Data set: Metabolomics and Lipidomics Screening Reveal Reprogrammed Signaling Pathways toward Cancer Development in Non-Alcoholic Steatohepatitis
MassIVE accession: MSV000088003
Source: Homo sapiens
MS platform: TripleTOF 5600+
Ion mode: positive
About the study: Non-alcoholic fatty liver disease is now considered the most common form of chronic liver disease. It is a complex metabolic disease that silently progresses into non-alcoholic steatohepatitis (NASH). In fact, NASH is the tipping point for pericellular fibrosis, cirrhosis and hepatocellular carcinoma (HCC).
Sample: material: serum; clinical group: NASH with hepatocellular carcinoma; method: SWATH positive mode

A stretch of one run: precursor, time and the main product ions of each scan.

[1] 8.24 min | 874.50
872.5350 76
872.0356 83
871.5316 27
871.0361 24
865.5390 32
865.0423 53
864.5349 100
864.0408 91
863.5244 31
863.0123 32
860.4943 25
858.4790 20
857.4863 20
855.5046 38
854.9705 30
854.4828 25
851.4763 23
850.4951 24

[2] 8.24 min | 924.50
922.5735 30
921.5622 73
921.0676 37
920.5722 58
920.0671 100
919.5724 80
919.0555 32
918.5513 38
911.4963 29
911.0110 54
910.5183 40
909.5104 34
905.5455 29
904.0162 35
903.5055 51
903.0122 52
902.5047 53
902.0054 29

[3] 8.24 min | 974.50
972.5357 20
971.5683 20
970.5663 19
969.5446 30
966.5453 23
966.0381 31
965.5530 38
961.5545 42
960.5626 55
959.5390 100
959.0545 26
958.5422 33
958.0466 27
957.5328 46
953.5517 31
951.0624 24
950.5604 29
926.5674 20

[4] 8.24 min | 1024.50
1022.0685 48
1021.5706 61
1021.0880 69
1016.6231 45
1015.0696 50
1014.5823 83
1014.0762 80
1013.5887 100
1013.0776 49
1010.5893 52
1008.5891 45
1006.0776 60
1005.5965 49
1005.0971 46
1003.5695 67
1001.5762 51
983.6260 52
974.5859 72

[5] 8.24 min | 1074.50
1072.6185 27
1071.6228 53
1070.6140 100
1070.1219 18
1069.6125 23
1069.1141 18
1068.6180 18
1062.1318 13
1061.6206 12
1061.1294 19
1060.6222 16
1058.6206 16
1057.5969 33
1056.6008 73
1055.6371 31
1055.5643 13
1054.6187 54
1053.1157 14

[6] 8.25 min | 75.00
72.0802 5
70.0644 6
69.0456 35
61.0381 15
60.0801 6
60.0528 5
59.0505 100
57.0630 4
53.0373 3
53.0020 12

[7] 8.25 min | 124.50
122.0924 12
121.0983 10
121.0310 10
118.0876 100
116.0732 10
107.0677 7
94.0565 6
93.0575 8
79.0519 8
73.0649 13
70.0648 8
67.0506 8
65.0384 18
59.0725 16
59.0489 16
58.0648 63
56.0486 7
55.0558 6

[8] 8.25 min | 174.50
170.0950 55
163.0414 45
162.1149 97
160.1020 39
151.0968 40
149.0243 100
135.1060 41
135.0447 47
133.0677 35
107.0498 52
105.0711 31
91.0551 56
84.9586 34
79.0556 55
77.0395 46
73.0648 33
70.0658 35
59.0505 33

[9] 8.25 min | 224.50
220.1807 23
219.1760 19
206.1599 15
205.1582 87
203.1393 15
183.1005 14
177.1240 20
173.0872 15
166.0589 21
165.0556 29
159.0651 22
155.0693 18
149.0226 100
141.0011 15
129.0658 17
93.0697 14
91.0538 16
77.0388 15

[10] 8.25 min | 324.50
317.1156 19
316.1335 21
315.1329 64
309.1796 11
301.1395 13
287.1347 19
274.1143 24
273.1210 100
256.1018 9
255.1132 19
245.1262 12
228.1053 12
227.1149 33
200.1093 9
173.0797 8
133.0825 16
131.0677 8
89.0569 14

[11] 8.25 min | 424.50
417.2661 44
415.2550 79
410.1876 37
409.1793 37
406.7567 34
406.2610 60
405.7635 100
405.1689 38
396.7578 73
391.2255 64
371.2279 30
327.1968 29
295.1037 31
177.1103 54
133.0864 96
112.8936 33
89.0602 63
86.0596 44

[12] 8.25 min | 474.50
461.7961 32
461.2909 67
460.2903 45
459.2838 100
455.2647 24
454.2870 20
453.2100 25
452.2932 20
445.1183 46
429.0902 26
369.1217 20
341.0162 46
221.0824 22
207.0324 22
177.1107 22
147.0637 23
133.0855 35
89.0580 21

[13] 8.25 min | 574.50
571.3304 10
570.3187 20
569.3147 75
566.3632 30
565.3599 68
564.3564 85
560.3284 21
549.3375 16
548.3358 58
547.3306 100
543.3020 22
503.3054 9
309.1900 8
265.1635 9
221.1366 13
177.1106 37
133.0836 47
89.0572 15

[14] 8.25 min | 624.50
621.3884 9
620.8923 11
619.3785 8
618.3519 8
610.3176 15
609.3121 36
606.3633 19
605.3615 50
604.3544 85
602.3751 6
589.3339 10
588.3329 40
587.3281 100
305.1594 6
177.1122 9
155.0710 7
133.0854 17
89.0591 7

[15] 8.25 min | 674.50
672.3636 21
671.3091 25
670.3110 36
669.3077 100
668.4015 16
667.4194 14
664.3856 16
656.4017 23
656.0660 19
655.7308 20
655.4056 28
653.3371 21
651.3920 18
650.8857 14
650.7332 16
650.4001 39
642.4022 19
641.8933 20

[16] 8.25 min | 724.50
722.4237 49
721.4288 81
717.4101 26
716.4148 37
715.3809 37
714.3404 37
713.4252 30
713.3379 100
712.4132 31
708.4151 37
706.4272 41
705.9293 48
705.4236 73
704.4252 27
700.4424 30
699.4325 30
697.9269 35
697.4279 55

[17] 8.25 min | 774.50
772.4474 27
771.9341 29
768.4537 29
767.4511 29
766.4564 31
762.4598 30
761.9614 34
761.4618 68
760.9612 63
759.4434 27
758.4279 25
754.4489 39
753.9596 52
753.4617 100
752.9572 93
752.4427 29
751.9564 31
751.4247 26

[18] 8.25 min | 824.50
824.4940 23
822.4891 22
820.4702 29
819.4046 25
818.4886 23
817.4978 50
817.0015 69
816.4980 83
811.5210 33
810.5117 63
809.9954 34
809.5001 58
809.0023 85
808.5036 100
807.9904 30
807.4908 33
804.4709 26
803.4665 27

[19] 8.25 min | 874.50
872.5393 81
872.0343 91
871.5386 28
871.0236 24
866.4825 21
866.0287 19
865.5229 48
865.0354 47
864.5371 100
864.0380 85
863.5343 30
863.4534 20
863.0175 25
862.5013 24
860.4959 24
858.4805 30
854.4694 25
850.5052 27

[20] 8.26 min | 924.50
922.5718 35
921.5658 66
921.0563 31
920.5729 61
920.0664 68
919.5667 100
918.5388 35
917.5184 27
914.5465 26
912.5242 28
911.0044 36
905.5342 33
904.5245 34
904.0166 26
903.5067 64
903.0102 38
902.5043 47
901.9979 32

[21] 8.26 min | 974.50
972.5558 21
971.5562 30
969.5382 18
967.0302 20
966.5493 34
965.5328 40
960.5635 44
960.0544 23
959.5416 100
959.0506 35
958.5424 40
958.0406 30
957.5380 40
953.5314 21
952.0331 20
951.5482 26
951.0549 31
950.5441 27

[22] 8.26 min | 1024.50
1022.0610 42
1018.6014 57
1017.6107 81
1015.5945 46
1014.5878 50
1014.0756 79
1013.5701 100
1013.0692 95
1010.5872 58
1007.0911 45
1006.5887 69
1006.0809 47
1005.5726 80
1003.6035 46
1001.5685 64
1001.0754 39
1000.5808 66
975.5906 44

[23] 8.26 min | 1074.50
1072.6113 29
1071.6161 63
1070.6193 100
1070.1156 20
1069.6180 23
1068.6025 25
1062.6139 21
1060.6378 29
1059.6246 18
1058.6274 17
1057.6005 22
1056.6025 81
1055.6577 39
1054.6299 80
1054.1667 17
1053.5879 32
1053.1322 18
1052.6379 17

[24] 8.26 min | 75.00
73.0621 2
72.0807 3
72.0464 4
71.0477 4
69.0437 16
67.0497 3
61.0361 8
60.0807 12
60.0445 3
59.0502 100
58.0654 2
55.0545 5
53.0022 13
51.0239 2

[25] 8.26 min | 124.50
121.0963 8
121.0280 17
120.0798 8
119.0924 18
118.0871 100
109.0142 11
107.0513 8
93.0693 11
84.0453 8
79.0537 10
77.0386 8
73.0659 13
70.0651 15
65.0389 21
59.0722 22
59.0503 19
58.0651 60
55.0545 11

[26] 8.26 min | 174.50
170.0931 36
163.1199 36
163.0376 33
162.1120 100
158.0940 36
149.1205 32
149.0211 88
143.0757 41
135.0444 84
134.0963 33
118.0802 37
107.0473 34
105.0678 39
103.0505 36
91.0545 52
84.9594 57
67.0524 38
65.0370 37

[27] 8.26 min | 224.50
220.1794 51
219.1769 22
205.1578 92
204.1231 20
177.1311 21
165.0567 21
161.0948 20
159.0643 29
158.0239 19
149.0226 100
145.0991 27
140.9985 20
137.0944 20
129.0677 19
121.0632 20
121.0292 19
93.0683 26
91.0528 24

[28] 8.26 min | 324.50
319.2120 11
316.1371 17
315.1339 98
314.1774 12
307.2627 11
301.1426 21
294.1681 10
287.1350 20
274.1101 35
273.1214 100
255.1116 23
228.1110 16
227.1192 27
197.9272 10
177.1100 10
173.0797 17
133.0840 24
89.0579 14

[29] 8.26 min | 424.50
416.2644 29
415.2540 84
413.2408 25
412.7578 25
411.7341 22
411.2237 30
409.1895 41
406.7626 25
406.2664 38
405.7588 100
399.2526 27
396.7547 29
391.2290 44
385.2466 24
295.1013 26
177.1140 22
133.0866 71
89.0596 55

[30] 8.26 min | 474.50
472.2821 27
462.2938 22
461.7970 53
461.2935 92
460.2865 71
459.2802 100
455.2487 31
453.2155 39
452.7952 25
452.2901 24
445.1226 71
429.0888 38
342.0145 25
341.0170 68
221.0848 27
177.1116 24
147.0629 23
133.0853 41

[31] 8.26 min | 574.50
571.3282 9
570.3181 17
569.3122 61
566.3613 31
565.3602 64
564.3566 83
560.3263 18
549.3383 16
548.3351 56
547.3297 100
543.3010 20
503.3052 9
265.1635 9
221.1375 12
177.1109 31
134.0880 11
133.0845 45
89.0579 15

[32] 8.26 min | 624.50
621.3895 11
620.8864 10
619.3625 7
618.3486 6
610.3119 13
609.3083 34
606.3575 21
605.3562 51
604.3505 92
602.3478 10
589.3292 13
588.3309 39
587.3255 100
349.1829 6
177.1107 8
155.0682 7
133.0839 16
89.0580 6

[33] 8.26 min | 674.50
671.3134 16
670.3154 36
669.3090 100
664.3851 12
662.3836 11
661.3785 12
656.3983 19
656.0703 13
655.7346 19
655.4101 24
654.3665 17
653.3397 25
651.3940 13
651.2984 11
650.7365 15
650.3952 26
642.3935 12
641.8971 14

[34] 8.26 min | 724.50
722.4258 31
721.4260 47
716.4039 18
715.3474 21
714.3434 41
713.3351 100
712.4263 18
710.4221 16
708.4143 16
706.4246 25
705.9251 33
705.4271 46
704.4227 17
701.4353 16
700.4351 19
699.4285 17
697.9301 30
697.4283 38

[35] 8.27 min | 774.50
772.4492 31
771.9449 35
768.4487 29
767.4699 30
766.4661 33
763.3886 31
761.9626 39
761.4620 77
760.9614 78
760.4532 27
759.9654 27
754.4548 41
753.9678 48
753.4619 97
752.9628 100
752.4410 43
751.9484 30
751.4173 30

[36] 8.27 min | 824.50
824.4925 22
822.4847 25
819.3986 41
818.4841 28
817.4915 52
816.9944 73
816.4938 94
815.4814 29
812.4627 25
811.5084 41
810.5052 74
810.0004 28
809.4932 63
808.9971 85
808.4968 100
807.9875 32
807.4774 38
793.4897 24

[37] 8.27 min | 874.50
872.5355 91
872.0380 84
871.5414 29
865.5238 36
865.0363 57
864.5364 100
864.0334 90
863.5252 33
863.4376 20
863.0203 28
862.4803 27
861.4990 23
856.5046 20
855.4929 44
854.9969 25
854.4767 22
850.5045 22
842.5216 21

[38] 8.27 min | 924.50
922.5732 42
921.5791 75
920.5700 68
920.0613 95
919.5659 100
918.5532 35
915.5438 34
914.5333 36
911.5166 40
910.5029 49
909.9941 37
907.5048 44
904.5172 46
904.0111 36
903.5073 77
903.0021 62
902.5019 46
901.9963 66

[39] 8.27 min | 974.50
971.5568 52
968.0337 23
967.5610 29
967.0397 33
966.5333 29
966.0294 23
965.5430 31
961.5646 29
960.5522 74
959.5448 100
959.0529 54
958.5388 72
958.0504 41
957.5437 53
953.5428 29
952.0419 25
951.0485 26
950.5552 25

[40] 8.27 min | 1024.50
1022.0623 56
1021.5723 60
1019.5674 80
1015.5621 55
1015.0865 80
1014.5905 99
1014.0663 60
1013.5699 100
1013.0662 92
1011.6050 61
1007.5788 58
1006.5748 93
1006.0896 88
1005.5811 72
1005.1006 65
1004.5848 62
1002.5650 94
1001.5698 77

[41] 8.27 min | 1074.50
1072.6260 38
1071.6262 61
1070.6318 100
1069.6221 25
1069.1210 18
1068.5955 45
1064.6096 19
1062.1299 21
1061.6068 31
1061.1345 28
1060.6130 18
1059.4103 41
1058.6154 17
1058.4142 73
1057.6335 33
1056.6064 56
1055.6311 50
1054.6218 92

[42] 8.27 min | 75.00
71.0525 4
70.0659 4
69.0449 23
67.0551 4
61.0341 23
60.0796 5
60.0476 12
59.0513 100
58.8677 3
58.0629 4
58.0299 4
57.0594 2
56.0504 2
55.0551 4
54.0035 2
53.0362 3
53.0022 13
51.0237 2

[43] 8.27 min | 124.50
122.0967 11
121.0302 14
118.0868 100
117.0658 11
107.0796 14
96.0503 10
91.0538 12
84.0459 13
81.0692 13
77.0377 10
73.0658 12
72.0811 17
70.0658 10
67.0541 13
65.0381 21
59.0727 29
59.0490 38
58.0653 76

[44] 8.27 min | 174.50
171.1008 23
163.0374 41
162.1106 100
161.0933 26
158.0928 19
153.0898 27
149.0224 79
145.0747 26
139.0599 24
135.1048 21
135.0418 50
133.0639 28
117.0573 22
107.0480 29
91.0513 27
84.9580 24
73.0635 25
70.0637 21

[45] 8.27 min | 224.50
222.1094 24
220.1796 30
219.1713 22
217.1058 20
215.1184 19
209.1425 19
205.1570 85
165.0509 30
159.0618 19
157.0850 22
155.0716 19
149.0199 100
147.0809 18
129.0680 21
121.0630 19
119.0516 19
93.0677 23
77.0370 21

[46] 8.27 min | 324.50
317.1416 12
316.1368 18
315.1385 78
305.1595 15
301.1459 21
294.1732 13
287.1379 40
274.1154 38
273.1236 100
267.1437 14
255.1114 27
228.1020 17
227.1170 29
214.1067 12
173.0831 15
133.0889 22
89.0588 38
87.0464 13

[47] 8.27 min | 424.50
416.2577 32
415.2554 71
411.2220 35
409.1840 52
406.2563 32
405.7592 88
399.2495 55
396.7533 35
391.2209 41
327.1983 31
195.1175 34
177.1099 31
151.1000 32
133.0856 100
112.0761 34
89.0597 93
87.0437 42
86.0610 60

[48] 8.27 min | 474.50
472.2823 29
461.7967 57
461.2899 100
460.2826 51
459.2824 99
454.2823 34
453.2104 39
452.2908 30
447.1105 30
446.1241 32
445.1214 63
429.0869 47
369.1261 30
342.0186 31
341.0182 68
133.0857 49
89.0593 35
86.0591 26

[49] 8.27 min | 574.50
571.3341 11
570.3164 19
569.3116 64
566.3607 31
565.3590 67
564.3559 91
561.3247 10
560.3259 18
549.3376 14
548.3331 51
547.3292 100
543.3010 22
503.3055 9
265.1643 10
221.1373 14
177.1114 36
133.0843 51
89.0580 18

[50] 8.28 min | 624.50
621.3910 10
620.8882 12
619.3690 8
613.3764 8
610.3123 15
609.3114 30
606.3584 18
605.3571 49
604.3527 92
602.3597 8
589.3259 11
588.3316 65
587.3264 100
305.1583 7
177.1109 10
155.0690 8
133.0848 18
89.0581 7

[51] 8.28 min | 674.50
672.3305 7
671.3080 17
670.3111 32
669.3077 100
668.3903 6
663.3855 7
657.3916 7
656.4019 11
656.0681 9
655.7324 8
655.4036 12
654.3452 8
653.3353 16
651.3892 8
651.0730 6
650.7352 6
650.3915 18
641.8845 6

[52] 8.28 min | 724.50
722.4213 32
721.4248 52
719.4182 16
716.9113 17
716.4168 25
715.3508 30
714.3409 43
713.3386 100
712.4304 16
706.4250 25
705.9278 34
705.4265 55
701.4289 20
700.4344 23
699.4393 21
697.9324 26
697.4288 43
696.4265 18

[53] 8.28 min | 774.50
772.4458 25
771.9425 29
768.4578 28
767.4583 30
766.4631 25
762.4662 21
761.9624 43
761.4681 72
760.9645 70
760.4519 28
759.4422 28
754.4561 31
753.9655 44
753.4661 77
752.9638 100
752.4550 30
751.9499 24
751.4366 24

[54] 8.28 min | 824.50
820.4824 27
819.4417 57
818.4841 24
817.9968 19
817.4969 60
816.9946 62
816.4947 87
815.9898 22
812.4697 19
811.5040 34
810.5101 73
809.9888 22
809.4939 54
808.9981 75
808.4969 100
807.9932 20
807.4846 34
804.4597 33

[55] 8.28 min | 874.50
872.5284 88
872.0251 81
871.5177 33
871.0153 22
865.5272 30
865.0291 56
864.5262 100
864.0253 91
863.5135 39
863.4269 22
863.0134 35
860.4813 22
858.4779 20
854.9813 29
851.0148 19
850.5056 23
842.5187 18
842.0098 19

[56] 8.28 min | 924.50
921.5635 61
920.5699 76
920.0718 93
919.5596 100
919.0482 34
915.5375 35
914.5383 33
911.4955 32
911.0137 33
910.4973 33
909.9964 37
909.4898 32
907.5240 47
906.5359 36
903.5053 75
902.9933 53
902.5071 65
901.9907 57

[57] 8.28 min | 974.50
971.5469 25
967.5231 22
966.5499 22
966.0298 20
965.5289 29
961.5409 31
960.5426 86
959.5498 100
959.0387 41
958.5354 61
958.0496 30
957.5266 62
956.5497 23
953.5407 34
952.5505 25
951.5648 27
951.0554 25
950.5461 35

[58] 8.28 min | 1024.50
1022.5884 64
1022.0775 66
1021.5745 77
1014.5712 65
1014.0564 98
1013.5645 85
1013.0787 64
1009.1024 69
1006.5988 60
1006.0869 65
1005.5748 75
1005.0821 60
1003.5753 69
1003.0965 79
994.6080 65
984.1146 84
983.6008 100
975.6046 83

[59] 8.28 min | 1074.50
1072.6143 12
1071.6216 29
1070.6173 50
1069.6140 16
1069.1093 13
1068.6155 14
1062.1014 10
1061.1279 8
1060.4130 26
1059.3977 62
1058.5846 10
1058.4098 100
1057.6084 12
1056.6411 9
1056.5829 14
1055.6095 30
1054.6128 36
1053.5703 8

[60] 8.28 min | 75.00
73.0631 3
70.0613 5
69.0435 9
61.0374 11
61.0243 4
60.0449 14
59.0476 100
58.0302 11
57.0517 7
56.0471 4
55.0539 5
53.0365 11
53.0020 15
51.0257 5

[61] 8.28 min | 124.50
121.0307 19
119.0885 11
118.0841 100
109.0105 14
96.0415 10
91.0522 13
79.0535 10
77.0360 12
73.0630 20
72.9362 8
72.0790 13
70.0632 10
69.0675 8
65.0376 26
59.0702 31
59.0471 34
58.0636 100
56.0476 10

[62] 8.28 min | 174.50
171.0972 27
170.0990 28
165.0466 22
163.1191 39
163.0400 38
162.1127 100
149.1070 24
149.0229 65
141.0891 21
135.0953 25
135.0432 60
133.0615 27
120.0834 30
119.0835 23
111.1160 22
105.0671 34
84.9564 28
59.0484 24

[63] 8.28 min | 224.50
220.1798 30
219.1758 30
217.1077 21
211.1424 21
206.1601 30
205.1604 68
203.1416 23
169.0869 20
165.0562 33
161.0626 23
159.0650 25
149.0221 100
145.0997 21
104.9986 27
93.0679 21
91.0530 21
79.0539 18
69.0667 25

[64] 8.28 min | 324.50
316.1752 15
316.1362 30
315.1335 79
313.2727 14
305.1569 26
301.1287 18
294.1674 22
287.1393 19
274.1154 42
273.1246 100
255.1116 22
245.1282 14
227.1161 20
177.1102 16
175.0921 14
133.0843 27
89.0574 28
87.0438 16

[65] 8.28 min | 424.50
416.2609 33
415.2519 67
413.2318 72
410.1186 28
409.1822 31
407.1708 36
406.2610 37
405.7563 100
405.1536 27
396.7532 37
391.2286 51
387.1600 25
221.0832 25
195.1196 26
177.1115 29
133.0833 67
89.0580 57
86.0577 27

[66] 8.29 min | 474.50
472.2774 44
462.2932 24
461.7940 45
461.2923 89
460.2812 50
459.2803 100
455.2530 37
454.2817 25
453.2032 50
452.7864 25
452.2917 27
446.1176 25
445.1148 78
429.0869 50
341.0163 65
147.0644 24
133.0854 51
89.0588 27

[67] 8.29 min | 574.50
571.3318 8
570.3208 15
569.3143 53
566.3611 28
565.3608 66
564.3569 85
561.3250 9
560.3279 15
549.3394 15
548.3351 54
547.3307 100
543.3023 17
503.3048 9
265.1638 8
221.1387 12
177.1113 30
133.0842 43
89.0575 15

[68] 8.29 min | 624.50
621.3864 9
620.8892 13
619.3689 7
618.3347 8
610.3129 13
609.3086 31
606.3583 19
605.3586 50
604.3522 94
589.3325 11
588.3305 37
587.3255 100
305.1578 9
261.1333 7
177.1102 11
155.0684 9
133.0840 20
89.0580 10

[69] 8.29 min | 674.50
672.3113 4
671.3148 15
670.3153 32
669.3087 100
668.3911 5
667.4067 4
663.3925 3
661.3852 3
657.3932 3
656.4067 6
656.0653 4
655.7374 5
655.4035 6
654.3391 7
653.3388 16
651.3909 5
650.7366 4
650.3939 10

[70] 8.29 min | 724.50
722.4208 37
721.4269 58
716.3957 29
715.3469 22
714.3474 38
713.3420 100
712.4317 22
708.4139 23
706.4303 22
705.9285 40
705.4269 51
704.4346 25
700.4387 26
699.4352 34
698.4315 25
697.9342 39
697.4307 56
696.4244 21

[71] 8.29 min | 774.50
772.4535 33
771.9518 27
769.4514 26
767.4674 35
766.4753 29
763.4161 22
762.4742 32
761.9660 45
761.4696 77
760.9624 67
758.4418 24
754.4484 42
753.9638 45
753.4662 86
752.9649 100
752.4471 45
751.9547 35
751.4333 30

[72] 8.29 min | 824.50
822.4860 28
819.4044 35
818.4661 30
817.9937 21
817.4926 47
816.9929 65
816.4888 75
815.4911 29
812.4808 24
811.5026 38
810.5085 61
809.4998 57
808.9987 83
808.4942 100
807.4864 29
806.4523 25
805.4606 22
804.4614 29

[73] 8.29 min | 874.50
872.5324 95
872.0327 90
871.0376 22
865.5324 38
865.0316 57
864.5309 100
864.0329 83
863.5259 24
863.4446 46
863.0222 31
862.5015 23
860.4705 19
855.4794 35
854.9590 25
854.4731 33
851.4553 24
850.5066 19
843.0129 19

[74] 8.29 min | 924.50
921.5584 50
921.0669 29
920.5639 65
920.0627 83
919.5651 100
919.0542 35
918.5441 32
912.5105 21
910.5165 31
909.9875 30
907.5308 24
905.5386 37
904.5277 29
904.0060 30
903.4938 57
902.9975 49
902.5057 58
902.0011 35
